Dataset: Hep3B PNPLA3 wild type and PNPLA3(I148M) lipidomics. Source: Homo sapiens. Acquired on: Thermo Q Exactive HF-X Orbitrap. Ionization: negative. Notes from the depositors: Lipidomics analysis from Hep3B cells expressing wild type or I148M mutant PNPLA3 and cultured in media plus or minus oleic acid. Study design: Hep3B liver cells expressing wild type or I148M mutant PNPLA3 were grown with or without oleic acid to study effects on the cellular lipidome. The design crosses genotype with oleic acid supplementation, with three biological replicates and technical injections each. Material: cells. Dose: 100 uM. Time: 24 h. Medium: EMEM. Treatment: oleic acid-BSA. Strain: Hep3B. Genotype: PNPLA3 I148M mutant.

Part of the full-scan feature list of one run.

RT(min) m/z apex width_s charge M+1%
11.87 878.5917 1.1e6 17 - -
11.87 1096.7000 1.1e6 8 1 66
11.90 709.5522 3.9e6 7 1 43
11.94 775.5501 3.5e6 10 - -
11.96 740.5242 1.2e7 11 - -
11.96 854.5916 5.7e6 17 1 51
11.96 801.5654 4.5e6 9 - -
11.97 702.5083 3.0e6 10 1 40
11.99 832.5107 8.0e5 8 1 56
12.00 764.5236 2.5e7 8 1 47
12.00 887.5657 1.4e7 6 1 52
12.00 955.5529 4.6e5 6 1 45
12.02 816.5766 8.5e6 19 1 49
12.02 911.5654 8.6e5 6 1 56
12.06 766.5390 2.3e7 9 1 48
12.07 834.5277 1.0e6 10 - -
12.09 728.5241 7.0e6 9 1 45
12.09 722.5136 2.4e6 8 1 46
12.09 840.5761 7.1e5 17 1 54
12.15 582.5104 4.1e7 8 1 39
12.15 778.5388 2.4e6 10 1 54
12.15 572.4815 1.6e6 9 1 41
12.16 650.4979 1.8e7 9 1 40
12.16 752.5239 1.4e7 7 1 46
12.16 536.5046 3.5e6 8 1 36
12.16 599.5005 1.0e6 10 1 40
12.16 820.5113 5.6e5 7 1 41
12.17 748.5294 3.0e6 10 1 47
12.22 774.5291 1.7e6 12 1 43
12.22 838.5571 4.8e5 12 1 47
12.25 812.5451 9.2e6 10 1 48
12.25 813.5969 1.7e6 19 1 53
12.25 899.5657 1.6e6 6 1 53
12.25 836.5442 1.4e6 11 1 51
12.26 793.6290 6.9e5 55 1 54
12.31 248.9602 3.0e6 15 1 5
12.32 761.5349 6.5e5 12 1 42
12.38 754.5396 7.5e5 9 1 47
12.39 842.5924 7.4e5 14 - -
12.39 687.4970 5.3e5 12 - -
12.41 838.5970 5.8e5 9 1 51
12.42 904.6069 1.2e6 6 1 63
12.44 775.5977 1.8e7 6 1 46
12.44 878.5918 4.6e6 6 1 56
12.44 676.5134 1.5e6 7 1 40
12.44 843.5890 9.9e5 7 1 39
12.46 880.6067 4.9e6 7 1 49
12.46 608.5258 3.0e6 7 1 39
12.46 846.5485 2.8e6 5 1 42
12.46 715.5747 9.8e5 6 1 43
12.46 1509.1564 4.2e5 4 - -
12.47 718.5399 2.9e6 6 1 46
12.47 913.5811 1.8e6 6 1 59
12.47 1512.1196 1.6e6 4 1 84
12.48 778.5608 1.2e8 6 1 45
12.48 740.5240 3.3e6 8 1 48
12.48 713.5126 5.8e5 11 - -
12.48 1535.1726 4.8e5 5 1 101
12.48 778.9560 4.3e5 4 1 46
12.50 1538.1361 5.9e6 6 1 103
12.51 872.5631 5.4e6 13 1 49
12.51 934.5352 8.3e5 14 1 34
12.53 887.5652 4.0e6 6 1 55
12.53 793.5572 1.5e6 16 - -
12.53 906.6228 1.5e6 9 1 48
12.53 794.5501 8.0e5 12 1 50
12.54 1564.1520 1.7e7 9 1 100
12.54 797.9695 1.3e6 7 - -
12.54 811.2656 1.3e6 7 - -
12.54 804.1751 1.2e6 13 3 158
12.54 805.4903 1.1e6 12 1 34
12.54 201.1434 7.4e5 13 - -
12.54 812.2816 6.4e5 7 - -
12.54 1632.1393 6.1e5 11 - -
12.54 214.3884 6.0e5 6 - -
12.54 821.5673 4.6e5 17 - -
12.56 804.5764 4.0e8 13 1 48
12.56 816.5540 6.0e6 7 1 50
12.56 804.1486 1.4e6 6 3 193
12.56 804.9775 9.6e5 12 1 50
12.56 201.1495 7.1e5 13 - -
12.56 798.9602 6.6e5 6 - -
12.56 811.3112 5.0e5 3 - -
12.57 744.5550 9.4e6 11 1 47
12.57 805.1748 4.8e5 14 - -
12.58 874.5722 8.6e5 13 - -
12.58 214.3910 7.5e5 15 - -
12.58 1633.1417 7.3e5 8 - -
12.58 805.1525 6.2e5 11 - -
12.60 1550.1159 1.6e6 7 1 80
12.61 790.5397 3.3e7 8 1 51
12.63 1576.1307 8.3e5 8 1 91
12.63 1594.1759 6.8e5 7 - -
12.64 886.6094 6.8e5 9 1 55
12.66 1590.1674 9.0e6 10 1 100
12.67 690.5080 2.2e6 7 1 43
12.67 937.6104 8.6e5 7 1 69
12.68 830.5921 2.5e8 15 1 51
12.68 1616.1830 6.2e6 10 1 108
12.68 770.5702 4.5e6 14 1 47
